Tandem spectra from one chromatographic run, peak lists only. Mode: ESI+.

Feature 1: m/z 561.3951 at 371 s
(128.0382 52)
(187.0212 58)
(281.9504 50)
(292.0033 50)
(397.2360 53)
(440.0421 62)
(454.0078 57)
(559.5132 40)
(561.3956 999)

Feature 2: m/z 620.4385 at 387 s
(289.9434 84)
(292.9235 86)
(331.9542 234)
(351.9630 117)
(353.9561 120)
(393.9711 239)
(395.9696 112)
(396.9510 75)
(413.9778 239)
(415.9715 165)
(455.9870 258)
(457.9823 73)
(475.9949 234)
(477.9886 375)
(540.0070 999)
(541.0078 130)
(558.0168 435)
(620.4407 453)

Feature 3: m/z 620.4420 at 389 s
(289.9430 144)
(290.9258 83)
(331.9518 83)
(333.9465 146)
(351.9629 139)
(352.9422 78)
(373.9668 121)
(393.9706 139)
(413.9783 157)
(415.9717 150)
(455.9902 297)
(457.9820 99)
(475.9949 341)
(477.9875 469)
(540.0078 999)
(541.0056 123)
(558.0187 425)
(620.4425 766)

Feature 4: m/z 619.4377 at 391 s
(269.9348 97)
(270.9842 100)
(291.9386 80)
(331.9543 115)
(333.9477 90)
(351.9623 76)
(352.9450 78)
(393.9688 183)
(413.9771 144)
(415.9712 162)
(455.9860 180)
(457.9830 90)
(475.9935 266)
(477.9884 289)
(540.0064 999)
(541.0061 101)
(558.0145 440)
(619.4379 194)

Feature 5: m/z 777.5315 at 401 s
(95.0878 57)
(157.1054 57)
(169.1131 54)
(305.0013 54)
(313.0318 54)
(469.0066 55)
(505.3154 63)
(777.5322 999)

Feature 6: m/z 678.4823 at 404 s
(155.0057 18)
(168.0452 17)
(253.0319 16)
(322.1666 18)
(676.8793 19)
(678.4830 999)

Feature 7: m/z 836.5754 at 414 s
(177.1121 112)
(181.0857 96)
(287.9442 112)
(507.3634 115)
(582.2927 78)
(836.5771 999)

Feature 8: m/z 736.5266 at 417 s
(111.0480 17)
(184.0789 19)
(187.1438 16)
(245.1528 15)
(263.1736 22)
(531.4344 15)
(547.2929 16)
(728.1394 15)
(736.5248 999)

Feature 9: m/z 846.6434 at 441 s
(117.0923 285)
(133.0874 129)
(173.1534 171)
(179.1481 84)
(191.1618 75)
(193.1134 75)
(221.1478 80)
(231.1939 138)
(232.1985 70)
(256.8191 84)
(283.2641 999)
(284.2678 412)
(289.2366 72)
(311.2939 77)
(408.8944 75)
(437.2188 72)
(517.9642 75)
(616.7228 87)

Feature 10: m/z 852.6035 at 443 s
(115.1107 17)
(173.1500 18)
(208.0075 18)
(255.0192 23)
(283.0284 21)
(284.2650 13)
(301.2086 20)
(313.2733 12)
(347.2580 18)
(515.4074 19)
(520.2783 19)
(580.9905 26)
(589.4385 20)
(590.4882 14)
(851.0826 15)
(852.6079 999)

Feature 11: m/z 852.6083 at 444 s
(173.1529 14)
(850.4495 12)
(852.6085 999)

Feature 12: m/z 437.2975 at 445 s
(147.0380 99)
(155.0653 102)
(158.9756 69)
(173.1531 51)
(178.0622 83)
(185.9335 74)
(203.1081 83)
(261.1584 74)
(379.1783 62)
(387.2723 111)
(427.2979 53)
(437.2975 999)

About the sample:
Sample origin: Homo sapiens
Mass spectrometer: maXis
Clinical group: transplant recipients, chronic illness
Material: axilla skin swab
Method: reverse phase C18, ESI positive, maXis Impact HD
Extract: methanol 100%
Treatment: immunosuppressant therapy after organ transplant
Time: clinic visit
Side: Right
Study: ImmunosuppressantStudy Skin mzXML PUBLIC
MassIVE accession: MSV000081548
